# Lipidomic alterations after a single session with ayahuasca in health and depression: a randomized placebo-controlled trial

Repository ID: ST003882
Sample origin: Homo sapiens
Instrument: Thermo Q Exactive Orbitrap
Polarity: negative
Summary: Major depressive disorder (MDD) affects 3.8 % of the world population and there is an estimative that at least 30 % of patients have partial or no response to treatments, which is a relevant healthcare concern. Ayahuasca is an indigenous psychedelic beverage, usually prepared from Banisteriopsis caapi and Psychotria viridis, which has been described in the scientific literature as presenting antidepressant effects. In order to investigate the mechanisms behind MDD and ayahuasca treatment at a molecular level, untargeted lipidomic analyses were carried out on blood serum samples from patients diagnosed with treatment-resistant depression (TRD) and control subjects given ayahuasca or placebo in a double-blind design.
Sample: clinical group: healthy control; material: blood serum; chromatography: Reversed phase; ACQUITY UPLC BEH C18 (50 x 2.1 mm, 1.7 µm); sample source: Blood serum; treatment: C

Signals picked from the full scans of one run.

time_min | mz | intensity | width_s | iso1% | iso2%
5.72 | 118.041 | 1.0e5 | 34 | - | -
5.72 | 361.012 | 9.3e4 | 11 | - | -
5.72 | 343.176 | 8.6e4 | 14 | - | -
5.72 | 597.218 | 8.3e4 | 10 | - | -
5.73 | 116.080 | 1.0e5 | 21 | - | -
5.75 | 372.866 | 9.4e4 | 7 | - | -
5.75 | 418.913 | 7.6e4 | 19 | - | -
5.77 | 360.193 | 1.1e5 | 5 | - | -
5.77 | 357.192 | 8.9e4 | 4 | - | -
5.77 | 139.023 | 8.0e4 | 4 | - | -
5.78 | 146.971 | 1.1e5 | 61 | - | -
5.78 | 375.166 | 8.8e4 | 10 | - | -
5.78 | 376.892 | 7.3e4 | 10 | - | -
5.79 | 508.813 | 8.0e4 | 18 | - | -
5.79 | 161.045 | 7.9e4 | 14 | - | -
5.83 | 421.299 | 1.0e5 | 8 | - | -
5.83 | 690.559 | 9.1e4 | 7 | - | -
5.83 | 333.156 | 8.2e4 | 28 | - | -
5.84 | 447.271 | 1.3e5 | 4 | - | -
5.84 | 387.203 | 9.6e4 | 29 | - | -
5.84 | 301.166 | 7.9e4 | 45 | - | -
5.85 | 523.257 | 8.9e4 | 6 | - | -
5.85 | 255.124 | 8.6e4 | 25 | - | -
5.85 | 425.276 | 7.1e4 | 3 | - | -
5.86 | 689.558 | 1.3e5 | 7 | - | -
5.86 | 243.160 | 9.1e4 | 112 | - | -
5.86 | 457.998 | 9.1e4 | 27 | - | -
5.86 | 223.798 | 8.1e4 | 40 | - | -
5.86 | 127.997 | 7.8e4 | 16 | - | -
5.86 | 301.129 | 7.2e4 | 15 | - | -
5.88 | 276.931 | 1.2e5 | 52 | - | -
5.88 | 259.119 | 9.6e4 | 13 | - | -
5.88 | 259.155 | 8.7e4 | 28 | - | -
5.88 | 206.980 | 7.3e4 | 12 | - | -
5.89 | 336.952 | 1.1e5 | 21 | - | -
5.89 | 125.900 | 1.1e5 | 13 | - | -
5.89 | 274.962 | 8.5e4 | 70 | - | -
5.89 | 283.192 | 8.3e4 | 12 | - | -
5.89 | 227.092 | 7.9e4 | 50 | - | -
5.89 | 245.103 | 7.5e4 | 29 | - | -
5.90 | 157.051 | 1.0e5 | 19 | - | -
5.90 | 327.181 | 9.8e4 | 26 | - | -
5.90 | 424.856 | 9.7e4 | 29 | - | -
5.90 | 364.928 | 8.5e4 | 28 | - | -
5.90 | 287.150 | 8.0e4 | 13 | - | -
5.91 | 295.920 | 1.3e5 | 63 | - | -
5.91 | 345.155 | 8.0e4 | 10 | - | -
5.91 | 303.145 | 7.1e4 | 14 | - | -
5.93 | 334.897 | 1.8e5 | 142 | - | -
5.93 | 234.929 | 1.1e5 | 13 | - | -
5.93 | 336.894 | 9.6e4 | 48 | - | -
5.93 | 153.092 | 8.4e4 | 9 | - | -
5.93 | 217.021 | 7.7e4 | 10 | - | -
5.94 | 418.913 | 9.4e4 | 12 | - | -
5.94 | 139.023 | 7.3e4 | 8 | - | -
5.95 | 225.150 | 8.5e4 | 10 | - | -
5.95 | 406.936 | 7.8e4 | 15 | - | -
5.99 | 149.009 | 7.5e4 | 24 | - | -
6.00 | 415.307 | 2.2e5 | 8 | 25 | -
6.00 | 149.061 | 9.3e4 | 23 | - | -
6.00 | 375.166 | 8.1e4 | 25 | - | -
6.01 | 372.866 | 8.2e4 | 14 | - | -
6.02 | 140.974 | 1.1e5 | 13 | - | -
6.02 | 413.220 | 9.9e4 | 14 | - | -
6.02 | 155.108 | 9.4e4 | 71 | - | -
6.04 | 465.334 | 1.1e5 | 24 | - | -
6.04 | 194.928 | 9.3e4 | 44 | - | -
6.04 | 428.915 | 9.3e4 | 32 | - | -
6.05 | 373.898 | 1.9e5 | 100 | - | -
6.05 | 255.124 | 9.1e4 | 7 | - | -
6.07 | 469.885 | 1.3e5 | 77 | - | -
6.07 | 237.950 | 9.7e4 | 37 | - | -
6.07 | 275.026 | 8.5e4 | 37 | - | -
6.09 | 148.970 | 2.8e5 | 117 | - | -
6.10 | 480.309 | 1.8e5 | 7 | - | -
6.10 | 465.342 | 1.7e5 | 66 | - | -
6.10 | 241.181 | 1.1e5 | 27 | - | -
6.10 | 139.023 | 1.0e5 | 29 | - | -
6.11 | 309.280 | 2.1e5 | 7 | - | -
6.11 | 393.905 | 9.4e4 | 16 | - | -
6.11 | 492.247 | 8.2e4 | 20 | - | -
6.11 | 361.187 | 7.5e4 | 19 | - | -
6.11 | 230.028 | 7.1e4 | 21 | - | -
6.12 | 361.012 | 9.9e4 | 27 | - | -
6.12 | 327.254 | 9.5e4 | 34 | - | -
6.14 | 229.045 | 7.7e4 | 97 | - | -
6.14 | 619.301 | 7.1e4 | 10 | - | -
6.15 | 146.960 | 1.3e5 | 43 | - | -
6.15 | 184.098 | 8.2e4 | 25 | - | -
6.15 | 188.972 | 7.3e4 | 27 | - | -
6.16 | 433.955 | 1.1e5 | 63 | - | -
6.16 | 345.156 | 7.7e4 | 51 | - | -
6.16 | 369.301 | 7.1e4 | 29 | - | -
6.17 | 229.144 | 8.6e4 | 35 | - | -
6.17 | 251.148 | 7.1e4 | 30 | - | -
6.18 | 216.916 | 1.2e5 | 9 | - | -
6.18 | 330.947 | 1.0e5 | 75 | - | -
6.18 | 140.913 | 1.0e5 | 50 | - | -
6.18 | 255.961 | 8.2e4 | 25 | - | -
6.18 | 490.873 | 7.9e4 | 95 | - | -
6.20 | 257.240 | 9.3e4 | 103 | - | -
6.20 | 161.046 | 7.4e4 | 57 | - | -
6.20 | 389.182 | 7.4e4 | 25 | - | -
6.21 | 604.362 | 1.3e5 | 10 | - | -
6.21 | 442.867 | 1.1e5 | 77 | - | -
6.21 | 357.192 | 8.9e4 | 59 | - | -
6.21 | 169.123 | 8.0e4 | 16 | - | -
6.21 | 157.994 | 7.3e4 | 16 | - | -
6.21 | 183.033 | 7.2e4 | 4 | - | -
6.22 | 217.088 | 1.4e5 | 30 | - | -
6.23 | 408.870 | 1.1e5 | 52 | - | -
6.23 | 127.076 | 7.2e4 | 11 | - | -
6.25 | 216.989 | 1.4e5 | 96 | - | -
6.25 | 149.061 | 9.3e4 | 31 | - | -
6.25 | 157.036 | 8.5e4 | 15 | - | -
6.25 | 479.323 | 7.2e4 | 7 | - | -
6.26 | 301.078 | 8.6e4 | 29 | - | -
6.27 | 221.800 | 8.3e4 | 8 | - | -
6.27 | 372.865 | 8.3e4 | 38 | - | -
6.28 | 141.011 | 2.8e5 | 43 | - | -
6.28 | 146.960 | 1.2e5 | 8 | - | -
6.28 | 591.280 | 7.1e4 | 13 | - | -
6.30 | 217.017 | 9.6e4 | 4 | - | -
6.30 | 331.176 | 7.7e4 | 59 | - | -
6.30 | 173.046 | 7.7e4 | 10 | - | -
6.30 | 239.095 | 7.1e4 | 7 | - | -
6.31 | 233.979 | 8.7e4 | 81 | - | -
6.31 | 280.236 | 7.7e4 | 63 | - | -
6.32 | 111.020 | 8.4e4 | 27 | - | -
6.34 | 216.918 | 1.4e5 | 26 | - | -
6.34 | 512.838 | 7.1e4 | 7 | - | -
6.36 | 403.307 | 3.2e5 | 7 | 30 | -
6.38 | 636.350 | 1.2e5 | 7 | - | -
6.38 | 541.324 | 1.0e5 | 44 | - | -
6.38 | 141.063 | 9.6e4 | 7 | - | -
6.38 | 391.316 | 8.7e4 | 64 | - | -
6.39 | 183.005 | 7.4e4 | 35 | - | -
6.39 | 215.165 | 7.3e4 | 21 | - | -
6.41 | 146.960 | 1.3e5 | 10 | - | -
6.41 | 231.087 | 7.4e4 | 31 | - | -
6.42 | 209.969 | 4.3e5 | 118 | - | -
6.42 | 197.963 | 1.7e5 | 114 | - | -
6.42 | 225.113 | 8.2e4 | 82 | - | -
6.42 | 424.856 | 7.7e4 | 30 | - | -
6.42 | 186.114 | 7.2e4 | 10 | - | -
6.43 | 412.950 | 1.0e5 | 21 | - | -
6.43 | 259.155 | 8.0e4 | 35 | - | -
6.47 | 141.011 | 2.6e5 | 16 | - | -
6.47 | 391.306 | 7.6e4 | 10 | - | -
6.48 | 469.311 | 8.6e4 | 6 | - | -
6.48 | 217.108 | 7.8e4 | 38 | - | -
6.49 | 457.998 | 8.7e4 | 15 | - | -
6.49 | 221.800 | 8.1e4 | 14 | - | -
6.50 | 375.203 | 7.9e4 | 19 | - | -
6.53 | 423.384 | 8.7e4 | 129 | - | -
6.53 | 123.056 | 8.4e4 | 56 | - | -
6.53 | 375.294 | 8.1e4 | 23 | - | -
6.54 | 301.129 | 8.8e4 | 6 | - | -
6.54 | 361.012 | 8.3e4 | 12 | - | -
6.55 | 184.098 | 7.5e4 | 10 | - | -
6.56 | 255.124 | 8.0e4 | 10 | - | -
6.56 | 131.061 | 7.2e4 | 11 | - | -
6.59 | 229.144 | 7.6e4 | 28 | - | -
6.62 | 146.960 | 1.2e5 | 10 | - | -
6.63 | 580.362 | 1.2e5 | 13 | - | -
6.64 | 251.148 | 8.0e4 | 16 | - | -
6.64 | 407.265 | 7.6e4 | 21 | - | -
6.64 | 116.080 | 7.2e4 | 10 | - | -
6.64 | 412.874 | 7.1e4 | 36 | - | -
6.65 | 183.005 | 7.9e4 | 15 | - | -
6.65 | 169.017 | 7.1e4 | 24 | - | -
6.66 | 406.936 | 8.2e4 | 10 | - | -
6.66 | 403.197 | 7.4e4 | 10 | - | -
6.68 | 311.296 | 1.0e5 | 13 | - | -
6.68 | 361.012 | 8.8e4 | 40 | - | -
6.68 | 290.906 | 7.6e4 | 40 | - | -
6.69 | 146.960 | 1.3e5 | 4 | - | -
6.69 | 217.017 | 1.1e5 | 4 | - | -
6.69 | 333.155 | 7.7e4 | 9 | - | -
6.69 | 358.951 | 7.2e4 | 10 | - | -
6.70 | 141.011 | 2.6e5 | 33 | - | -
6.70 | 381.338 | 9.2e4 | 35 | - | -
6.70 | 249.150 | 7.7e4 | 10 | - | -
6.71 | 142.012 | 9.6e4 | 55 | - | -
6.71 | 194.928 | 9.0e4 | 33 | - | -
6.71 | 356.977 | 7.7e4 | 13 | - | -
6.73 | 190.895 | 1.4e5 | 38 | - | -
6.73 | 140.973 | 1.2e5 | 30 | - | -
6.73 | 175.098 | 9.5e4 | 31 | - | -
6.74 | 259.119 | 9.1e4 | 35 | - | -
6.74 | 451.875 | 8.1e4 | 21 | - | -
6.75 | 154.015 | 9.2e4 | 47 | - | -
6.75 | 169.123 | 7.1e4 | 20 | - | -
6.76 | 375.166 | 8.6e4 | 41 | - | -
6.76 | 185.028 | 8.4e4 | 10 | - | -
6.76 | 591.280 | 7.8e4 | 20 | - | -
6.76 | 274.962 | 7.1e4 | 6 | - | -
6.77 | 347.878 | 9.8e4 | 81 | - | -
6.77 | 111.020 | 8.3e4 | 78 | - | -
6.77 | 145.087 | 7.6e4 | 62 | - | -
6.80 | 216.985 | 7.6e4 | 27 | - | -
6.83 | 465.342 | 1.6e5 | 14 | - | -
6.83 | 385.971 | 1.2e5 | 109 | - | -
6.83 | 199.046 | 1.0e5 | 24 | - | -
6.83 | 343.176 | 8.1e4 | 21 | - | -
6.83 | 300.263 | 7.5e4 | 52 | - | -
6.83 | 364.928 | 7.4e4 | 18 | - | -
6.84 | 219.999 | 9.4e4 | 9 | - | -
6.84 | 213.114 | 8.4e4 | 21 | - | -
6.84 | 369.301 | 7.8e4 | 42 | - | -
6.84 | 183.033 | 7.7e4 | 20 | - | -
6.85 | 217.087 | 1.3e5 | 45 | - | -
6.85 | 217.018 | 1.1e5 | 12 | - | -
6.85 | 223.798 | 7.4e4 | 7 | - | -
6.86 | 217.090 | 1.0e5 | 16 | - | -
6.86 | 336.894 | 8.3e4 | 47 | - | -
6.87 | 298.157 | 8.4e4 | 10 | - | -
6.90 | 253.145 | 7.2e4 | 16 | - | -
6.91 | 147.963 | 1.5e5 | 115 | - | -
6.91 | 403.197 | 7.6e4 | 33 | - | -
6.91 | 283.192 | 7.4e4 | 7 | - | -
6.91 | 255.961 | 7.3e4 | 27 | - | -
6.92 | 619.300 | 1.2e5 | 54 | - | -
6.92 | 255.124 | 7.7e4 | 16 | - | -
6.94 | 221.067 | 2.3e5 | 4 | - | -
6.94 | 173.045 | 7.7e4 | 44 | - | -
6.94 | 218.963 | 7.2e4 | 27 | - | -
6.95 | 216.916 | 1.1e5 | 16 | - | -
6.95 | 259.155 | 7.2e4 | 43 | - | -
6.96 | 597.218 | 1.2e5 | 85 | - | -
6.96 | 375.293 | 9.0e4 | 18 | - | -
6.97 | 183.005 | 9.3e4 | 10 | - | -
6.99 | 139.023 | 9.5e4 | 14 | - | -
6.99 | 476.985 | 8.9e4 | 25 | - | -
7.00 | 355.978 | 3.9e5 | 118 | - | -
7.00 | 346.879 | 3.1e5 | 155 | - | -
7.00 | 146.960 | 1.2e5 | 19 | - | -
7.00 | 171.066 | 8.7e4 | 44 | - | -
7.00 | 274.962 | 8.6e4 | 32 | - | -
7.00 | 188.972 | 7.3e4 | 10 | - | -
7.01 | 591.280 | 7.4e4 | 16 | - | -
7.01 | 718.352 | 7.4e4 | 7 | - | -
7.02 | 540.330 | 3.5e5 | 7 | 30 | -
7.03 | 480.309 | 1.8e5 | 12 | - | -
7.03 | 530.302 | 1.4e5 | 12 | - | -
7.03 | 408.870 | 8.6e4 | 21 | - | -
7.03 | 146.918 | 7.8e4 | 109 | - | -
7.05 | 712.336 | 1.5e5 | 10 | - | -
7.05 | 219.999 | 8.6e4 | 18 | - | -
7.06 | 229.144 | 7.7e4 | 12 | - | -
7.07 | 393.278 | 3.5e5 | 7 | - | -
7.07 | 141.012 | 2.3e5 | 21 | - | -
7.07 | 155.108 | 7.8e4 | 41 | - | -
7.07 | 361.187 | 7.4e4 | 17 | - | -
7.07 | 475.254 | 7.2e4 | 6 | - | -
7.08 | 216.918 | 1.3e5 | 23 | - | -
7.08 | 395.275 | 1.1e5 | 7 | - | -
7.08 | 231.087 | 7.8e4 | 23 | - | -
7.10 | 407.265 | 8.8e4 | 15 | - | -
7.11 | 175.098 | 8.0e4 | 7 | - | -
7.11 | 149.061 | 8.0e4 | 38 | - | -
7.12 | 217.017 | 1.2e5 | 21 | - | -
7.12 | 469.312 | 7.5e4 | 20 | - | -
7.12 | 465.352 | 7.4e4 | 13 | - | -
7.12 | 240.945 | 7.3e4 | 7 | - | -
7.13 | 117.056 | 8.3e4 | 57 | - | -
7.15 | 146.972 | 1.4e5 | 44 | - | -
7.15 | 403.307 | 1.4e5 | 8 | - | -
7.15 | 141.061 | 1.3e5 | 16 | - | -
7.15 | 845.610 | 8.7e4 | 26 | - | -
7.15 | 257.240 | 8.4e4 | 31 | - | -
7.15 | 418.913 | 8.2e4 | 13 | - | -
7.15 | 251.148 | 7.4e4 | 6 | - | -
7.16 | 217.089 | 1.2e5 | 10 | - | -
7.16 | 172.106 | 7.7e4 | 47 | - | -
7.16 | 221.800 | 7.1e4 | 4 | - | -
7.17 | 141.063 | 1.1e5 | 34 | - | -
7.17 | 347.878 | 9.5e4 | 29 | - | -
7.17 | 230.028 | 7.5e4 | 27 | - | -
7.18 | 146.960 | 1.1e5 | 10 | - | -
7.18 | 237.951 | 7.9e4 | 45 | - | -
7.20 | 130.992 | 1.7e5 | 86 | - | -
7.20 | 303.145 | 8.3e4 | 19 | - | -
7.20 | 253.144 | 7.1e4 | 20 | - | -
7.21 | 216.988 | 1.2e5 | 9 | - | -
7.21 | 372.866 | 8.7e4 | 28 | - | -
7.22 | 348.876 | 1.4e5 | 78 | - | -
7.22 | 316.925 | 7.5e4 | 9 | - | -
7.23 | 141.011 | 2.5e5 | 15 | - | -
7.23 | 255.124 | 1.0e5 | 9 | - | -
7.24 | 217.087 | 1.3e5 | 10 | - | -
7.24 | 345.156 | 8.4e4 | 19 | - | -
7.24 | 227.092 | 7.6e4 | 32 | - | -
7.24 | 118.041 | 7.2e4 | 45 | - | -
7.26 | 176.981 | 7.2e4 | 13 | - | -
7.27 | 365.889 | 1.0e5 | 107 | - | -
7.27 | 225.113 | 1.0e5 | 18 | - | -
7.27 | 234.976 | 9.8e4 | 146 | - | -
7.27 | 336.894 | 7.4e4 | 14 | - | -
7.28 | 141.012 | 2.5e5 | 8 | - | -
7.28 | 184.098 | 7.2e4 | 5 | - | -
7.29 | 216.988 | 1.2e5 | 7 | - | -
7.29 | 131.061 | 7.8e4 | 34 | - | -
7.31 | 233.979 | 8.8e4 | 17 | - | -
7.31 | 415.234 | 8.5e4 | 33 | - | -
7.31 | 161.046 | 7.2e4 | 27 | - | -
7.32 | 146.960 | 1.2e5 | 10 | - | -
7.32 | 356.977 | 8.0e4 | 24 | - | -
7.33 | 406.936 | 7.5e4 | 35 | - | -
7.34 | 141.012 | 2.4e5 | 8 | - | -
7.34 | 226.145 | 8.4e4 | 13 | - | -
7.34 | 290.906 | 7.6e4 | 13 | - | -
7.34 | 319.034 | 7.3e4 | 21 | - | -
7.36 | 171.066 | 8.2e4 | 13 | - | -
7.36 | 127.076 | 7.1e4 | 7 | - | -
7.37 | 229.144 | 8.1e4 | 23 | - | -
7.37 | 259.119 | 7.9e4 | 36 | - | -
7.37 | 116.080 | 7.2e4 | 4 | - | -
7.38 | 216.989 | 9.9e4 | 8 | - | -
7.38 | 457.998 | 8.2e4 | 7 | - | -
7.40 | 311.296 | 7.4e4 | 5 | - | -
7.40 | 407.266 | 7.4e4 | 6 | - | -
7.42 | 125.900 | 1.3e5 | 34 | - | -
7.42 | 344.999 | 7.8e4 | 15 | - | -
7.43 | 465.342 | 1.8e5 | 27 | - | -
7.43 | 275.026 | 1.0e5 | 18 | - | -
7.43 | 167.071 | 8.3e4 | 10 | - | -
7.43 | 257.176 | 7.8e4 | 10 | - | -
7.44 | 510.329 | 1.5e5 | 7 | - | -
7.44 | 531.284 | 1.4e5 | 8 | - | -
7.44 | 255.124 | 1.0e5 | 6 | - | -
7.44 | 283.192 | 8.6e4 | 44 | - | -
7.44 | 433.208 | 8.0e4 | 13 | - | -
7.44 | 594.278 | 7.4e4 | 4 | - | -
7.45 | 141.011 | 2.7e5 | 10 | - | -
7.45 | 417.552 | 1.9e5 | 6 | - | -
7.45 | 313.239 | 9.3e4 | 6 | - | -
7.45 | 139.023 | 9.3e4 | 21 | - | -
7.45 | 415.234 | 8.6e4 | 4 | - | -
7.45 | 227.093 | 7.3e4 | 5 | - | -
7.47 | 380.033 | 4.5e5 | 7 | 24 | -
7.47 | 618.299 | 4.1e5 | 7 | 47 | 25
7.47 | 490.250 | 3.0e5 | 8 | - | -
7.47 | 417.098 | 1.6e5 | 8 | - | -
7.47 | 445.257 | 1.6e5 | 8 | - | -
7.47 | 389.182 | 1.2e5 | 53 | - | -
7.47 | 104.332 | 1.1e5 | 7 | - | -
7.47 | 217.017 | 1.0e5 | 9 | - | -
7.47 | 375.294 | 9.9e4 | 24 | - | -
7.47 | 154.944 | 7.6e4 | 9 | - | -
7.48 | 250.982 | 4.5e5 | 79 | - | -
7.48 | 591.280 | 3.2e5 | 6 | 43 | 44
7.48 | 496.313 | 2.5e5 | 9 | 31 | -
7.48 | 400.307 | 1.7e5 | 6 | - | -
7.48 | 154.015 | 1.0e5 | 47 | - | -
7.48 | 330.947 | 9.5e4 | 46 | - | -
7.48 | 185.028 | 8.6e4 | 13 | - | -
7.48 | 361.187 | 8.5e4 | 5 | - | -
7.48 | 369.301 | 8.2e4 | 10 | - | -
7.48 | 204.027 | 7.9e4 | 8 | - | -
7.49 | 132.868 | 3.6e5 | 74 | - | -
7.49 | 513.303 | 2.7e5 | 7 | - | -
7.49 | 134.865 | 2.0e5 | 17 | - | -
7.49 | 282.971 | 1.4e5 | 15 | - | -
7.49 | 255.961 | 1.0e5 | 23 | - | -
7.49 | 183.033 | 9.6e4 | 36 | - | -
7.49 | 229.108 | 9.6e4 | 4 | - | -
7.49 | 136.017 | 8.7e4 | 11 | - | -
7.49 | 301.166 | 8.4e4 | 8 | - | -
7.49 | 173.046 | 8.0e4 | 22 | - | -
7.50 | 417.345 | 2.7e5 | 5 | - | -
7.50 | 141.011 | 2.4e5 | 24 | - | -
7.50 | 173.118 | 1.2e5 | 47 | - | -
7.50 | 492.247 | 1.0e5 | 15 | - | -
7.50 | 213.114 | 9.7e4 | 27 | - | -
7.50 | 424.856 | 9.7e4 | 8 | - | -
7.50 | 140.986 | 8.8e4 | 21 | - | -
7.50 | 183.005 | 8.2e4 | 41 | - | -
7.50 | 139.007 | 8.0e4 | 9 | - | -
7.50 | 396.983 | 7.9e4 | 18 | - | -
7.53 | 216.919 | 1.4e5 | 27 | - | -
7.53 | 508.357 | 9.5e4 | 27 | - | -
7.53 | 385.971 | 9.3e4 | 24 | - | -
7.53 | 253.145 | 8.5e4 | 7 | - | -
7.53 | 229.045 | 8.1e4 | 28 | - | -
7.54 | 140.972 | 1.3e5 | 16 | - | -
7.54 | 216.005 | 1.1e5 | 6 | - | -
7.54 | 231.087 | 9.5e4 | 16 | - | -
7.54 | 334.993 | 7.9e4 | 14 | - | -
7.55 | 269.013 | 8.9e4 | 10 | - | -
7.55 | 543.230 | 8.7e4 | 5 | - | -
7.55 | 117.056 | 8.3e4 | 28 | - | -
7.55 | 394.981 | 8.1e4 | 8 | - | -
7.55 | 237.950 | 8.0e4 | 18 | - | -
7.55 | 142.910 | 7.2e4 | 24 | - | -
7.57 | 169.123 | 9.0e4 | 8 | - | -
7.57 | 274.962 | 8.9e4 | 5 | - | -
7.59 | 146.972 | 1.2e5 | 19 | - | -
7.59 | 146.960 | 1.1e5 | 8 | - | -
7.59 | 182.989 | 7.6e4 | 7 | - | -
